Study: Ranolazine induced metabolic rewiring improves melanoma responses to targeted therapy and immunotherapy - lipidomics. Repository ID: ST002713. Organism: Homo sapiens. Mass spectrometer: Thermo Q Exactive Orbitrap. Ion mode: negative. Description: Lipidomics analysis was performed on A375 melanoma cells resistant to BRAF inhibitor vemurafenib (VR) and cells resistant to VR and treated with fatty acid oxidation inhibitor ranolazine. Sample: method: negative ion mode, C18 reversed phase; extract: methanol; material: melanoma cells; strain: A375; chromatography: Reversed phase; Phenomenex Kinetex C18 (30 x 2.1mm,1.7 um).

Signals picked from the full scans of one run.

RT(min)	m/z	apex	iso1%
3.19	481.4264	8.0e4	-
3.19	445.2440	7.8e4	-
3.19	225.1129	7.2e4	-
3.19	375.1663	6.8e4	-
3.19	327.1814	6.5e4	-
3.21	563.5412	1.2e5	-
3.21	389.1820	1.1e5	-
3.21	721.6713	1.1e5	-
3.21	523.5098	8.4e4	-
3.21	443.2288	7.7e4	-
3.21	361.2234	7.6e4	-
3.21	359.2079	7.6e4	-
3.21	357.1559	7.5e4	-
3.21	287.1502	7.2e4	-
3.21	255.1239	6.7e4	-
3.21	605.5519	6.6e4	-
3.23	768.5218	1.8e5	-
3.23	1498.0820	1.8e5	83
3.23	429.1076	1.0e5	-
3.23	375.2025	7.3e4	-
3.25	314.0783	8.9e4	-
3.25	341.1971	8.0e4	-
3.25	343.1401	7.6e4	-
3.27	515.1270	1.7e5	-
3.27	918.6219	1.7e5	70
3.27	622.5869	1.6e5	-
3.27	1480.0732	1.5e5	-
3.27	383.2805	1.1e5	-
3.27	271.1917	1.0e5	-
3.27	503.2865	7.8e4	-
3.27	679.6245	7.7e4	-
3.29	473.1160	1.6e5	-
3.29	838.5981	1.5e5	-
3.29	473.2394	1.1e5	-
3.29	719.6564	1.0e5	-
3.29	1475.0890	9.7e4	-
3.29	283.1553	9.2e4	-
3.29	763.7185	8.9e4	-
3.29	252.0591	8.3e4	-
3.31	866.4653	1.8e5	-
3.31	1190.7793	1.8e5	96
3.31	286.1663	1.3e5	-
3.31	211.1337	1.1e5	-
3.31	849.5471	1.1e5	-
3.31	343.2127	7.7e4	-
3.33	529.4477	1.3e5	-
3.33	419.2291	8.8e4	-
3.33	733.7084	8.5e4	-
3.34	968.7050	1.7e5	82
3.34	902.6106	1.6e5	-
3.34	1485.1059	1.0e5	-
3.34	871.5800	9.0e4	-
3.34	908.6394	8.7e4	-
3.34	283.1190	8.1e4	-
3.34	547.4221	8.0e4	-
3.36	884.6374	1.2e5	-
3.36	1496.1064	1.2e5	-
3.36	1468.0750	1.1e5	-
3.36	928.6272	1.1e5	-
3.36	429.2493	8.7e4	-
3.36	457.2444	5.9e4	-
3.38	814.6412	1.2e5	-
3.38	415.1982	1.1e5	-
3.38	365.2185	8.0e4	-
3.38	827.5613	6.7e4	-
3.40	840.6574	1.7e5	-
3.40	831.6646	1.5e5	-
3.40	417.2134	1.2e5	-
3.40	341.2334	1.1e5	-
3.40	313.2387	9.9e4	-
3.40	475.2556	9.2e4	-
3.40	635.6328	8.8e4	-
3.40	399.2025	6.8e4	-
3.40	327.1816	6.5e4	-
3.42	385.1872	7.4e4	-
3.42	271.2280	6.6e4	-
3.44	784.5865	1.6e5	-
3.44	953.7007	1.0e5	-
3.45	754.5759	1.8e5	58
3.45	705.6765	1.7e5	57
3.45	783.6561	1.7e5	-
3.45	950.6873	1.4e5	58
3.45	819.6302	1.4e5	-
3.45	1044.7586	1.4e5	58
3.45	415.2340	1.3e5	-
3.45	826.5589	1.2e5	-
3.45	882.6609	1.1e5	-
3.45	716.5586	1.1e5	-
3.45	136.0756	5.9e4	-
3.46	665.5374	1.5e5	-
3.46	1369.9174	9.6e4	-
3.46	647.6355	7.9e4	-
3.48	1058.7735	1.6e5	-
3.48	926.6845	1.5e5	51
3.49	1036.7328	1.6e5	-
3.49	689.5349	1.3e5	-
3.49	1445.9477	7.8e4	-
3.49	659.5270	7.7e4	-
3.49	390.2947	5.9e4	-
3.49	507.5148	1.7e5	41
3.49	644.5989	1.5e5	-
3.49	690.6048	1.4e5	-
3.49	1409.9512	1.4e5	-
3.49	796.6671	1.1e5	-
3.49	812.6179	1.1e5	-
3.49	341.1607	6.9e4	-
3.50	899.7262	1.4e5	-
3.50	1046.7730	1.3e5	-
3.50	782.6069	1.3e5	-
3.50	1435.9668	1.0e5	-
3.50	799.6653	8.2e4	-
3.50	955.7143	6.9e4	-
3.52	896.7210	1.8e5	-
3.52	1347.9350	1.7e5	80
3.52	1385.9498	8.8e4	-
3.53	1473.9805	1.7e5	85
3.53	757.6247	1.7e5	-
3.53	850.6385	1.6e5	-
3.53	667.5530	1.5e5	-
3.53	902.6864	1.4e5	-
3.53	695.5961	1.4e5	-
3.53	1118.8329	1.3e5	80
3.53	747.7244	1.3e5	-
3.53	952.7047	1.1e5	-
3.53	718.6373	8.7e4	-
3.53	494.5029	7.0e4	-
3.55	884.7208	1.8e5	-
3.55	732.5892	1.5e5	-
3.55	790.5636	1.4e5	-
3.55	1361.9493	1.4e5	79
3.55	666.6051	1.3e5	-
3.55	1131.8385	1.2e5	78
3.55	712.4873	1.1e5	-
3.56	794.4089	1.4e5	-
3.56	759.6108	8.1e4	-
3.56	325.2387	5.7e4	-
3.57	1466.0109	1.6e5	75
3.57	862.6929	1.4e5	-
3.57	732.6543	1.4e5	-
3.57	700.4869	1.2e5	-
3.57	713.4943	1.1e5	100
3.57	726.5023	9.8e4	-
3.59	697.6110	1.4e5	-
3.59	153.1025	1.1e5	-
3.59	634.6170	1.1e5	-
3.59	1120.3420	8.0e4	142
3.59	169.0976	7.8e4	-
3.59	183.1134	6.9e4	-
3.59	181.0978	5.8e4	-
3.59	182.0815	5.7e4	-
3.60	155.9998	1.5e5	-
3.60	156.2265	1.4e5	-
3.60	156.1114	1.3e5	-
3.60	1107.3404	1.2e5	148
3.60	789.7708	9.6e4	-
3.60	930.7183	9.0e4	-
3.60	214.1448	7.2e4	-
3.60	195.1136	5.7e4	-
3.60	361.2242	5.5e4	-
3.61	727.5099	1.2e5	92
3.61	678.6411	1.1e5	-
3.61	1468.0281	8.4e4	89
3.61	642.5761	7.2e4	-
3.61	161.7849	6.7e4	-
3.61	365.1644	5.9e4	-
3.61	136.8906	7.9e4	-
3.61	686.5581	6.9e4	-
3.61	605.4463	6.8e4	-
3.61	365.2189	6.3e4	-
3.62	822.4403	1.2e5	-
3.62	550.5653	8.6e4	-
3.63	159.1178	1.4e5	-
3.63	728.5182	1.4e5	74
3.63	159.2297	1.1e5	-
3.63	449.2947	5.3e4	-
3.64	479.4839	6.5e4	-
3.65	641.5733	1.3e5	-
3.65	221.1296	4.4e4	-
3.65	831.8188	8.1e4	64
3.66	269.1513	8.1e4	-
3.66	713.6256	4.7e4	-
3.66	791.5657	4.2e4	-
3.67	736.6835	9.6e4	-
3.67	591.6094	1.6e5	46
3.67	694.6710	1.0e5	-
3.67	850.4720	7.5e4	-
3.67	840.5780	5.0e4	-
3.68	201.0252	4.2e4	-
3.69	801.8085	1.4e5	60
3.69	301.2026	3.5e4	-
3.70	159.9781	3.6e4	-
3.71	131.0704	3.5e4	-
3.71	739.6468	6.4e4	-
3.71	873.8661	5.2e4	-
3.72	129.0911	3.4e4	-
3.73	619.6412	1.2e5	52
3.73	164.0710	3.6e4	-
3.73	214.1893	3.2e4	-
3.74	633.6570	1.3e5	-
3.74	761.5619	4.1e4	-
